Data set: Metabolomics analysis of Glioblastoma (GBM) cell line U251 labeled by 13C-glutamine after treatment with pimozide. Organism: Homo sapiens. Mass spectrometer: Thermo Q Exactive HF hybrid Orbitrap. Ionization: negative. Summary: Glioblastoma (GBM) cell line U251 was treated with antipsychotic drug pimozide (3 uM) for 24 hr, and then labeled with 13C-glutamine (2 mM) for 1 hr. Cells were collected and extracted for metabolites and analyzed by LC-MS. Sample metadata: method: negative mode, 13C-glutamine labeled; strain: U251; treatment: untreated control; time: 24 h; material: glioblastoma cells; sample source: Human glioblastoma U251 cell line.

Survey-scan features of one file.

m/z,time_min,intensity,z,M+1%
136.910,1.03,4.1e5,-,-
170.871,1.04,1.5e6,-,-
88.040,1.04,1.1e6,-,-
172.868,1.04,1.0e6,-,-
180.899,1.04,3.3e5,-,-
145.999,1.04,2.6e5,-,-
238.842,1.04,2.6e5,-,-
306.918,1.04,2.3e5,-,-
173.018,1.04,2.1e5,-,-
126.003,1.04,1.9e5,-,-
174.865,1.04,1.7e5,-,-
140.918,1.04,1.6e5,-,-
118.969,1.04,1.6e5,-,-
344.820,1.04,1.5e6,-,-
296.890,1.04,1.5e6,-,-
290.855,1.04,1.4e6,-,-
170.944,1.04,1.3e6,-,-
129.976,1.04,1.3e6,-,-
282.823,1.04,1.3e6,-,-
348.814,1.04,1.0e6,-,-
462.733,1.04,9.0e5,-,-
238.931,1.04,8.9e5,-,-
298.887,1.04,8.4e5,-,-
302.835,1.04,8.2e5,-,-
354.848,1.04,7.9e5,-,-
340.782,1.04,7.9e5,-,-
402.778,1.04,7.7e5,-,-
406.773,1.04,7.6e5,-,-
356.845,1.04,7.6e5,-,-
464.731,1.04,7.5e5,-,-
304.832,1.04,7.3e5,-,-
362.791,1.04,6.5e5,-,-
570.619,1.04,6.2e5,-,-
520.691,1.04,5.9e5,-,-
360.793,1.04,5.9e5,-,-
156.028,1.04,5.8e5,-,-
414.804,1.04,5.8e5,-,-
522.689,1.04,5.3e5,-,-
580.647,1.04,5.3e5,-,-
460.736,1.04,4.9e5,-,-
420.748,1.04,4.6e5,-,-
472.763,1.04,4.6e5,-,-
478.706,1.04,4.6e5,-,-
172.941,1.04,4.5e5,-,-
222.915,1.04,4.5e5,-,-
120.928,1.04,4.1e5,-,-
416.801,1.04,4.1e5,-,-
172.023,1.04,4.1e5,-,-
480.705,1.04,4.0e5,-,-
412.807,1.04,3.8e5,-,-
584.598,1.04,3.7e5,-,-
191.995,1.04,3.7e5,-,-
578.650,1.04,3.6e5,-,-
532.718,1.04,3.5e5,-,-
470.765,1.04,3.5e5,-,-
422.746,1.04,3.4e5,-,-
536.666,1.04,3.2e5,-,-
333.983,1.04,3.2e5,-,-
393.938,1.04,3.2e5,-,-
466.729,1.04,3.0e5,-,-
323.146,1.04,3.0e5,-,-
306.829,1.04,3.0e5,-,-
524.688,1.04,2.9e5,-,-
414.713,1.04,2.9e5,-,-
358.840,1.04,2.9e5,-,-
189.013,1.04,2.9e5,-,-
350.809,1.04,2.8e5,-,-
180.973,1.04,2.8e5,-,-
538.665,1.04,2.7e5,-,-
474.760,1.04,2.7e5,-,-
240.928,1.04,2.7e5,-,-
244.897,1.04,2.6e5,-,-
310.777,1.04,2.5e5,-,-
246.874,1.04,2.5e5,-,-
244.876,1.04,2.5e5,-,-
518.695,1.04,2.4e5,-,-
408.770,1.04,2.4e5,-,-
530.720,1.04,2.4e5,-,-
590.678,1.04,2.4e5,-,-
276.024,1.04,2.3e5,-,-
582.648,1.04,1.9e5,-,-
516.648,1.04,1.9e5,-,-
312.864,1.04,1.9e5,-,-
391.942,1.04,1.6e5,-,-
302.854,1.04,1.6e5,-,-
598.618,1.04,1.6e5,-,-
186.038,1.04,1.4e6,-,-
454.702,1.04,1.4e6,-,-
296.801,1.04,1.3e6,-,-
404.775,1.04,1.3e6,-,-
118.931,1.04,1.2e6,-,-
235.056,1.04,1.1e6,-,-
512.660,1.04,9.7e5,-,-
236.845,1.04,8.5e5,-,-
410.717,1.04,8.1e5,-,-
234.848,1.04,7.9e5,-,-
350.764,1.04,7.6e5,-,-
470.674,1.04,6.9e5,-,-
568.622,1.04,5.8e5,-,-
116.972,1.04,5.7e5,-,-
